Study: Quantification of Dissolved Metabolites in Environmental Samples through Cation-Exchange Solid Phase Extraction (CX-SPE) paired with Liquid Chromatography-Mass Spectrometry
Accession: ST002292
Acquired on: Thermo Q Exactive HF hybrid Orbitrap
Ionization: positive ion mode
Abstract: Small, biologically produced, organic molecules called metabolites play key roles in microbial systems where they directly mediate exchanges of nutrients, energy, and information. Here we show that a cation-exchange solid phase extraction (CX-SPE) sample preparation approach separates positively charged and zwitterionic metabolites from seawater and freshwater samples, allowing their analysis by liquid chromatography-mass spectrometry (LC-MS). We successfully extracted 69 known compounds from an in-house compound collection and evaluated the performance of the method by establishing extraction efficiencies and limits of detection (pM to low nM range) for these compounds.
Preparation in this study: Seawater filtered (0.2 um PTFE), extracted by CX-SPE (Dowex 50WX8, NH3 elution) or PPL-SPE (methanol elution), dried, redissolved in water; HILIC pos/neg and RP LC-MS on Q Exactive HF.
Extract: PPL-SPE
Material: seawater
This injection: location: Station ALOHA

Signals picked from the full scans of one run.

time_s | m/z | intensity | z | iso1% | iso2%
413 | 354.051 | 1.8e4 | - | - | -
413 | 100.051 | 1.8e4 | - | - | -
413 | 183.113 | 1.6e4 | - | - | -
414 | 137.082 | 4.3e4 | - | - | -
414 | 250.107 | 2.3e4 | - | - | -
414 | 284.124 | 2.2e4 | - | - | -
415 | 84.045 | 2.5e4 | - | - | -
415 | 261.160 | 2.0e4 | - | - | -
415 | 202.108 | 1.9e4 | - | - | -
415 | 244.133 | 1.8e4 | - | - | -
415 | 140.118 | 1.8e4 | - | - | -
415 | 170.081 | 1.7e4 | - | - | -
416 | 213.094 | 1.3e5 | - | - | -
416 | 340.123 | 2.7e4 | - | - | -
416 | 265.118 | 2.4e4 | - | - | -
416 | 172.153 | 2.3e4 | - | - | -
416 | 251.103 | 2.2e4 | - | - | -
416 | 240.142 | 2.1e4 | - | - | -
416 | 308.186 | 2.1e4 | - | - | -
416 | 242.139 | 1.8e4 | - | - | -
417 | 398.181 | 9.4e4 | - | - | -
417 | 244.118 | 3.4e4 | - | - | -
417 | 154.050 | 2.6e4 | - | - | -
417 | 239.102 | 2.3e4 | - | - | -
417 | 164.093 | 2.1e4 | - | - | -
417 | 283.129 | 2.1e4 | - | - | -
417 | 335.159 | 1.9e4 | - | - | -
417 | 282.170 | 1.9e4 | - | - | -
418 | 151.073 | 1.1e5 | - | - | -
418 | 169.083 | 9.6e4 | - | - | -
418 | 207.124 | 2.2e4 | - | - | -
418 | 121.076 | 1.8e4 | - | - | -
419 | 153.066 | 2.6e4 | - | - | -
419 | 136.076 | 2.2e4 | - | - | -
419 | 309.145 | 2.1e4 | - | - | -
419 | 67.030 | 1.7e4 | - | - | -
420 | 96.064 | 1.3e5 | - | - | -
420 | 122.060 | 2.6e4 | - | - | -
420 | 392.192 | 2.2e4 | - | - | -
420 | 278.139 | 2.2e4 | - | - | -
420 | 139.018 | 2.2e4 | - | - | -
420 | 579.277 | 2.0e4 | - | - | -
420 | 208.170 | 1.8e4 | - | - | -
421 | 157.083 | 6.2e4 | - | - | -
421 | 187.094 | 6.1e4 | - | - | -
421 | 550.709 | 2.4e4 | - | - | -
421 | 95.050 | 2.2e4 | - | - | -
421 | 267.134 | 2.1e4 | - | - | -
421 | 227.553 | 1.9e4 | - | - | -
421 | 181.083 | 1.8e4 | - | - | -
421 | 224.128 | 1.8e4 | - | - | -
422 | 139.073 | 1.5e5 | - | - | -
422 | 368.171 | 3.8e4 | - | - | -
422 | 235.108 | 1.8e4 | - | - | -
423 | 248.113 | 2.9e4 | - | - | -
423 | 523.232 | 2.4e4 | - | - | -
424 | 199.094 | 2.6e4 | - | - | -
424 | 198.112 | 2.2e4 | - | - | -
425 | 99.092 | 1.3e5 | - | - | -
425 | 168.113 | 1.2e5 | - | - | -
425 | 145.097 | 1.2e5 | - | - | -
425 | 139.098 | 1.1e5 | - | - | -
425 | 142.098 | 1.1e5 | - | - | -
425 | 138.103 | 1.0e5 | - | - | -
425 | 89.072 | 9.9e4 | - | - | -
425 | 117.066 | 9.8e4 | - | - | -
425 | 100.087 | 9.0e4 | - | - | -
425 | 167.093 | 8.9e4 | - | - | -
425 | 178.109 | 8.4e4 | - | - | -
425 | 131.082 | 7.8e4 | - | - | -
425 | 202.108 | 6.7e4 | - | - | -
425 | 143.118 | 6.0e4 | - | - | -
425 | 152.118 | 5.6e4 | - | - | -
425 | 176.092 | 4.6e4 | - | - | -
425 | 216.124 | 4.4e4 | - | - | -
425 | 170.129 | 4.4e4 | - | - | -
425 | 195.088 | 4.1e4 | - | - | -
425 | 204.124 | 3.2e4 | - | - | -
425 | 188.092 | 2.5e4 | - | - | -
425 | 114.055 | 2.4e4 | - | - | -
425 | 167.082 | 2.2e4 | - | - | -
425 | 194.129 | 2.1e4 | - | - | -
425 | 148.097 | 1.9e4 | - | - | -
426 | 175.098 | 6.5e4 | - | - | -
426 | 143.082 | 5.4e4 | - | - | -
426 | 177.113 | 5.2e4 | - | - | -
426 | 100.051 | 5.0e4 | - | - | -
426 | 275.104 | 3.8e4 | - | - | -
426 | 180.113 | 2.9e4 | - | - | -
426 | 137.071 | 2.7e4 | - | - | -
426 | 68.050 | 2.6e4 | - | - | -
426 | 158.118 | 2.4e4 | - | - | -
426 | 339.264 | 2.4e4 | - | - | -
426 | 97.084 | 2.2e4 | - | - | -
426 | 354.051 | 2.1e4 | - | - | -
426 | 156.102 | 2.1e4 | - | - | -
426 | 113.046 | 1.9e4 | - | - | -
427 | 312.202 | 1.2e5 | - | - | -
427 | 144.102 | 7.1e4 | - | - | -
427 | 237.087 | 7.1e4 | - | - | -
427 | 505.221 | 5.8e4 | - | - | -
427 | 208.097 | 5.4e4 | - | - | -
427 | 135.067 | 2.8e4 | - | - | -
427 | 247.166 | 2.7e4 | - | - | -
427 | 181.097 | 2.7e4 | - | - | -
427 | 474.144 | 2.6e4 | - | - | -
427 | 372.961 | 2.6e4 | - | - | -
427 | 466.991 | 2.6e4 | - | - | -
427 | 289.139 | 2.5e4 | - | - | -
427 | 180.066 | 2.5e4 | - | - | -
427 | 160.108 | 2.1e4 | - | - | -
427 | 238.108 | 2.0e4 | - | - | -
428 | 106.087 | 9.1e4 | - | - | -
428 | 112.051 | 8.5e4 | - | - | -
428 | 152.071 | 6.7e4 | - | - | -
428 | 136.051 | 6.2e4 | - | - | -
428 | 256.059 | 5.3e4 | - | - | -
428 | 146.081 | 4.5e4 | - | - | -
428 | 428.192 | 3.5e4 | - | - | -
428 | 453.190 | 2.7e4 | - | - | -
428 | 225.123 | 2.5e4 | - | - | -
428 | 102.055 | 2.3e4 | - | - | -
428 | 144.927 | 1.9e4 | - | - | -
428 | 112.062 | 9.5e4 | - | - | -
428 | 229.155 | 5.1e4 | - | - | -
428 | 239.095 | 4.0e4 | - | - | -
428 | 148.112 | 2.6e4 | - | - | -
428 | 146.060 | 2.4e4 | - | - | -
428 | 146.118 | 2.3e4 | - | - | -
428 | 132.056 | 2.3e4 | - | - | -
428 | 106.066 | 2.2e4 | - | - | -
428 | 245.095 | 2.1e4 | - | - | -
428 | 119.090 | 2.0e4 | - | - | -
428 | 250.144 | 1.9e4 | - | - | -
428 | 91.042 | 1.8e4 | - | - | -
429 | 96.056 | 7.1e4 | - | - | -
429 | 120.056 | 4.7e4 | - | - | -
429 | 251.103 | 2.3e4 | - | - | -
429 | 330.166 | 2.1e4 | - | - | -
429 | 145.076 | 1.8e4 | - | - | -
432 | 84.045 | 2.3e4 | - | - | -
432 | 172.153 | 2.3e4 | - | - | -
432 | 311.160 | 1.8e4 | - | - | -
433 | 313.996 | 3.4e4 | - | - | -
433 | 278.139 | 3.0e4 | - | - | -
433 | 124.040 | 2.2e4 | - | - | -
433 | 164.107 | 1.7e4 | - | - | -
434 | 159.076 | 1.5e5 | - | - | -
434 | 198.149 | 3.8e4 | - | - | -
434 | 550.709 | 2.8e4 | - | - | -
434 | 181.033 | 2.6e4 | - | - | -
434 | 314.179 | 2.1e4 | - | - | -
434 | 289.176 | 1.9e4 | - | - | -
434 | 269.114 | 1.7e4 | - | - | -
435 | 145.986 | 2.6e4 | - | - | -
435 | 96.058 | 2.4e4 | - | - | -
435 | 384.109 | 2.3e4 | - | - | -
435 | 335.159 | 2.1e4 | - | - | -
435 | 254.139 | 2.0e4 | - | - | -
435 | 100.040 | 2.0e4 | - | - | -
435 | 109.102 | 1.8e4 | - | - | -
436 | 442.275 | 4.8e4 | - | - | -
436 | 382.201 | 2.8e4 | - | - | -
436 | 226.144 | 2.6e4 | - | - | -
436 | 155.082 | 1.8e4 | - | - | -
436 | 87.100 | 1.6e4 | - | - | -
437 | 398.125 | 3.3e4 | - | - | -
437 | 216.095 | 2.7e4 | - | - | -
437 | 680.995 | 2.5e4 | - | - | -
437 | 388.196 | 2.2e4 | - | - | -
437 | 256.155 | 2.0e4 | - | - | -
437 | 410.374 | 2.0e4 | - | - | -
438 | 126.078 | 5.2e4 | - | - | -
438 | 279.191 | 3.2e4 | - | - | -
438 | 183.113 | 2.9e4 | - | - | -
438 | 280.121 | 2.5e4 | - | - | -
438 | 296.149 | 2.3e4 | - | - | -
438 | 135.044 | 2.2e4 | - | - | -
438 | 579.687 | 2.1e4 | - | - | -
438 | 366.211 | 2.0e4 | - | - | -
438 | 263.139 | 1.6e4 | - | - | -
440 | 266.139 | 2.5e4 | - | - | -
440 | 196.097 | 2.4e4 | - | - | -
440 | 198.185 | 2.2e4 | - | - | -
440 | 243.149 | 2.1e4 | - | - | -
440 | 108.045 | 1.8e4 | - | - | -
441 | 117.049 | 5.9e4 | - | - | -
441 | 254.160 | 4.5e4 | - | - | -
441 | 406.056 | 3.1e4 | - | - | -
441 | 240.160 | 2.9e4 | - | - | -
441 | 422.202 | 2.6e4 | - | - | -
441 | 302.138 | 2.3e4 | - | - | -
441 | 253.118 | 2.3e4 | - | - | -
441 | 148.097 | 2.2e4 | - | - | -
441 | 279.134 | 2.1e4 | - | - | -
441 | 279.159 | 2.1e4 | - | - | -
441 | 190.097 | 1.6e4 | - | - | -
442 | 372.186 | 4.1e4 | - | - | -
442 | 438.179 | 3.8e4 | - | - | -
442 | 197.092 | 3.1e4 | - | - | -
442 | 261.121 | 3.0e4 | - | - | -
442 | 216.066 | 2.5e4 | - | - | -
442 | 211.108 | 2.4e4 | - | - | -
442 | 251.985 | 1.7e4 | - | - | -
443 | 249.123 | 9.1e4 | - | - | -
443 | 264.123 | 4.0e4 | - | - | -
443 | 186.185 | 3.3e4 | - | - | -
443 | 381.110 | 2.7e4 | - | - | -
443 | 370.186 | 2.7e4 | - | - | -
443 | 512.503 | 2.3e4 | - | - | -
443 | 680.481 | 2.1e4 | - | - | -
444 | 122.060 | 2.7e4 | - | - | -
444 | 67.030 | 2.4e4 | - | - | -
445 | 84.081 | 3.1e4 | - | - | -
445 | 91.095 | 2.9e4 | - | - | -
445 | 224.100 | 2.5e4 | - | - | -
445 | 146.118 | 2.4e4 | - | - | -
446 | 105.045 | 1.3e5 | - | - | -
446 | 126.078 | 4.9e4 | - | - | -
446 | 299.160 | 4.0e4 | - | - | -
446 | 252.138 | 3.0e4 | - | - | -
446 | 170.118 | 2.8e4 | - | - | -
446 | 181.108 | 2.5e4 | - | - | -
446 | 503.124 | 7.1e4 | - | - | -
446 | 410.183 | 3.8e4 | - | - | -
446 | 158.117 | 2.6e4 | - | - | -
446 | 317.171 | 2.5e4 | - | - | -
447 | 292.036 | 1.0e5 | - | - | -
447 | 214.126 | 4.7e4 | - | - | -
447 | 613.245 | 3.3e4 | - | - | -
447 | 256.154 | 2.6e4 | - | - | -
447 | 286.165 | 2.6e4 | - | - | -
447 | 368.601 | 2.4e4 | - | - | -
447 | 318.155 | 2.3e4 | - | - | -
447 | 242.139 | 2.0e4 | - | - | -
448 | 166.975 | 6.2e4 | - | - | -
448 | 247.079 | 3.6e4 | - | - | -
448 | 150.113 | 3.5e4 | - | - | -
448 | 294.170 | 2.7e4 | - | - | -
448 | 292.154 | 2.5e4 | - | - | -
448 | 121.076 | 2.5e4 | - | - | -
448 | 475.297 | 2.4e4 | - | - | -
448 | 236.092 | 1.7e4 | - | - | -
449 | 193.095 | 1.1e5 | - | - | -
449 | 421.200 | 1.0e5 | - | - | -
449 | 128.071 | 8.5e4 | - | - | -
449 | 280.154 | 4.4e4 | - | - | -
449 | 181.190 | 2.7e4 | - | - | -
449 | 107.071 | 2.7e4 | - | - | -
449 | 372.961 | 2.1e4 | - | - | -
449 | 188.092 | 1.8e4 | - | - | -
449 | 120.081 | 1.8e4 | - | - | -
450 | 111.044 | 4.8e4 | - | - | -
450 | 232.062 | 3.7e4 | - | - | -
450 | 464.993 | 3.5e4 | - | - | -
450 | 539.227 | 2.6e4 | - | - | -
450 | 399.971 | 2.6e4 | - | - | -
450 | 239.103 | 2.2e4 | - | - | -
450 | 238.108 | 2.1e4 | - | - | -
451 | 150.964 | 5.0e4 | - | - | -
451 | 104.969 | 4.8e4 | - | - | -
451 | 474.144 | 4.3e4 | - | - | -
451 | 294.032 | 4.2e4 | - | - | -
451 | 282.134 | 4.1e4 | - | - | -
451 | 140.986 | 2.9e4 | - | - | -
451 | 121.029 | 2.6e4 | - | - | -
451 | 180.159 | 2.4e4 | - | - | -
452 | 155.087 | 3.4e4 | - | - | -
452 | 369.101 | 3.3e4 | - | - | -
452 | 313.996 | 3.2e4 | - | - | -
453 | 90.916 | 4.9e4 | - | - | -
453 | 105.070 | 2.3e4 | - | - | -
454 | 150.103 | 1.5e5 | - | - | -
454 | 167.093 | 1.4e5 | - | - | -
454 | 89.071 | 1.4e5 | - | - | -
454 | 100.087 | 1.4e5 | - | - | -
454 | 178.108 | 1.4e5 | - | - | -
454 | 139.098 | 1.4e5 | - | - | -
454 | 145.097 | 1.3e5 | - | - | -
454 | 139.087 | 1.2e5 | - | - | -
454 | 142.098 | 1.1e5 | - | - | -
454 | 115.948 | 1.1e5 | - | - | -
454 | 195.123 | 1.1e5 | - | - | -
454 | 108.056 | 9.9e4 | - | - | -
454 | 138.066 | 9.3e4 | - | - | -
454 | 232.119 | 9.2e4 | - | - | -
454 | 207.124 | 9.1e4 | - | - | -
454 | 229.119 | 8.6e4 | - | - | -
454 | 157.097 | 7.8e4 | - | - | -
454 | 123.056 | 7.2e4 | - | - | -
454 | 195.088 | 6.5e4 | - | - | -
454 | 246.134 | 5.9e4 | - | - | -
454 | 328.160 | 5.0e4 | - | - | -
454 | 227.175 | 4.8e4 | - | - | -
454 | 245.150 | 4.6e4 | - | - | -
454 | 445.667 | 4.4e4 | - | - | -
454 | 155.081 | 4.3e4 | - | - | -
454 | 167.082 | 3.9e4 | - | - | -
454 | 411.260 | 3.5e4 | - | - | -
454 | 84.045 | 3.1e4 | - | - | -
454 | 195.113 | 3.1e4 | - | - | -
454 | 283.129 | 2.8e4 | - | - | -
454 | 388.197 | 2.8e4 | - | - | -
454 | 449.337 | 2.7e4 | - | - | -
454 | 179.118 | 2.4e4 | - | - | -
455 | 405.199 | 1.1e5 | - | - | -
455 | 181.645 | 1.1e5 | - | - | -
455 | 180.381 | 1.0e5 | - | - | -
455 | 489.045 | 1.0e5 | - | - | -
455 | 104.968 | 6.5e4 | - | - | -
455 | 179.035 | 5.9e4 | - | - | -
455 | 163.001 | 4.6e4 | - | - | -
455 | 550.709 | 4.4e4 | - | - | -
455 | 212.898 | 4.2e4 | - | - | -
455 | 135.011 | 3.8e4 | - | - | -
455 | 227.552 | 3.3e4 | - | - | -
455 | 103.956 | 2.7e4 | - | - | -
455 | 61.068 | 2.3e4 | - | - | -
456 | 106.948 | 3.0e4 | - | - | -
456 | 119.090 | 2.6e4 | - | - | -
456 | 62.471 | 2.1e4 | - | - | -
457 | 165.988 | 1.5e5 | - | - | -
457 | 312.144 | 3.8e4 | - | - | -
457 | 202.993 | 3.7e4 | - | - | -
457 | 209.154 | 3.0e4 | - | - | -
457 | 318.155 | 2.9e4 | - | - | -
457 | 227.086 | 2.8e4 | - | - | -
457 | 370.186 | 2.7e4 | - | - | -
457 | 421.233 | 1.6e4 | - | - | -
458 | 150.965 | 7.1e4 | - | - | -
458 | 262.129 | 4.5e4 | - | - | -
458 | 168.065 | 4.1e4 | - | - | -
458 | 136.018 | 3.2e4 | - | - | -
458 | 180.885 | 2.8e4 | - | - | -
458 | 320.183 | 2.7e4 | - | - | -
458 | 284.111 | 2.7e4 | - | - | -
458 | 187.127 | 1.1e5 | - | - | -
458 | 273.147 | 5.0e4 | - | - | -
458 | 226.108 | 3.4e4 | - | - | -
458 | 173.092 | 3.1e4 | - | - | -
458 | 283.165 | 2.6e4 | - | - | -
458 | 317.171 | 2.3e4 | - | - | -
459 | 212.033 | 1.0e5 | - | - | -
459 | 405.054 | 7.3e4 | - | - | -
459 | 136.994 | 7.2e4 | - | - | -
459 | 439.211 | 5.3e4 | - | - | -
459 | 505.120 | 3.8e4 | - | - | -
459 | 371.092 | 3.7e4 | - | - | -
459 | 453.190 | 3.5e4 | - | - | -
459 | 181.192 | 3.4e4 | - | - | -
459 | 248.113 | 3.3e4 | - | - | -
459 | 102.055 | 2.6e4 | - | - | -
459 | 335.159 | 2.1e4 | - | - | -
460 | 339.621 | 1.0e5 | 2 | 44 | -
460 | 578.274 | 6.3e4 | - | - | -
460 | 329.280 | 4.5e4 | - | - | -
460 | 391.190 | 3.8e4 | - | - | -
460 | 170.100 | 3.1e4 | - | - | -
460 | 297.145 | 2.7e4 | - | - | -
460 | 220.133 | 2.4e4 | - | - | -
460 | 82.053 | 1.9e4 | - | - | -
461 | 150.103 | 1.4e5 | - | - | -
461 | 117.066 | 1.4e5 | - | - | -
461 | 178.108 | 1.4e5 | - | - | -
461 | 167.093 | 1.3e5 | - | - | -
461 | 195.123 | 1.2e5 | - | - | -
461 | 71.061 | 1.2e5 | - | - | -
461 | 152.082 | 1.2e5 | - | - | -
461 | 142.098 | 1.2e5 | - | - | -
461 | 164.093 | 1.1e5 | - | - | -
461 | 175.098 | 1.1e5 | - | - | -
461 | 114.066 | 1.1e5 | - | - | -
461 | 220.119 | 1.1e5 | - | - | -
461 | 198.124 | 1.0e5 | - | - | -
461 | 108.056 | 1.0e5 | - | - | -
461 | 202.108 | 1.0e5 | - | - | -
461 | 170.129 | 9.9e4 | - | - | -
461 | 140.118 | 9.5e4 | - | - | -
461 | 152.118 | 9.0e4 | - | - | -
461 | 144.077 | 8.6e4 | - | - | -
461 | 100.051 | 8.5e4 | - | - | -
461 | 205.109 | 8.4e4 | - | - | -
461 | 189.113 | 8.4e4 | - | - | -
461 | 656.253 | 8.1e4 | - | - | -
461 | 176.093 | 7.7e4 | - | - | -
461 | 141.066 | 6.0e4 | - | - | -
461 | 162.103 | 5.7e4 | - | - | -
461 | 130.061 | 5.5e4 | - | - | -
461 | 615.262 | 5.3e4 | - | - | -
461 | 141.113 | 5.2e4 | - | - | -
461 | 243.134 | 4.7e4 | - | - | -
461 | 169.097 | 4.7e4 | - | - | -
461 | 127.050 | 4.6e4 | - | - | -
461 | 425.178 | 4.5e4 | - | - | -
461 | 68.050 | 4.4e4 | - | - | -
461 | 215.103 | 4.3e4 | - | - | -
461 | 239.149 | 4.2e4 | - | - | -
461 | 227.549 | 4.2e4 | - | - | -
461 | 153.102 | 4.2e4 | - | - | -
461 | 182.081 | 3.7e4 | - | - | -
